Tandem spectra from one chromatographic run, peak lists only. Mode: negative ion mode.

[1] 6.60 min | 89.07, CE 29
87.95	8
88.79	100

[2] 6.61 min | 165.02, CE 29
59.51	7
60.69	10
73.62	44
74.91	28
75.80	6
83.77	4
84.99	8
86.59	14
87.84	7
91.75	7
92.84	31
99.02	7
101.13	30
101.93	80
102.84	27
103.95	5
104.78	5
105.73	4
114.90	7
117.75	12
118.93	19
120.28	13
120.89	63
121.95	12
132.18	16
133.11	29
133.93	15
135.23	20
136.07	45
136.80	100
137.82	13
146.02	9
146.99	35
148.92	65
149.98	8
165.07	44

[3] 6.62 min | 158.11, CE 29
111.75	2
112.89	1
128.92	1
139.09	1
140.91	1
158.07	100

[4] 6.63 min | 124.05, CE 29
58.61	2
59.82	5
61.58	100
78.98	9
79.69	73
91.88	3
92.86	2
96.69	4
103.82	8
104.93	26
105.86	4
123.96	36

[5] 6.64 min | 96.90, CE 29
52.68	3
96.71	100

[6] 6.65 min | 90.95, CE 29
89.75	9
90.71	100

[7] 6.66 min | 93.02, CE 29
61.94	1
72.94	1
92.80	100

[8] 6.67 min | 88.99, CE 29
87.70	9
88.71	100

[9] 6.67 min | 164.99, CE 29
58.84	6
59.85	10
60.83	7
73.72	25
74.93	12
75.84	13
83.73	5
86.65	17
90.96	6
92.44	15
93.07	7
99.77	12
100.81	24
101.78	83
102.84	25
104.77	7
105.97	4
115.05	3
117.89	11
118.89	10
119.95	17
120.78	55
131.86	12
132.93	36
133.82	10
135.01	14
135.87	40
136.90	100
137.84	8
146.04	6
146.91	35
147.83	11
148.88	66
149.89	20
150.78	4
164.91	30

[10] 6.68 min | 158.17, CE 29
96.90	1
111.74	2
112.83	1
114.86	1
126.93	1
158.11	100

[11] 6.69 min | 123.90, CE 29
61.72	100
78.54	8
79.60	80
91.90	4
92.79	2
103.77	9
104.81	18
105.92	5
123.90	50

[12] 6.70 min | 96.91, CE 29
52.66	2
96.79	100

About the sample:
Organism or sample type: Nicotiana tabacum
Method: LC-MS negative ion mode, Thermo LTQ
Material: leaf
Strain: White Burley
Title: M-CMV infected Nicotiana tabacum
Accession: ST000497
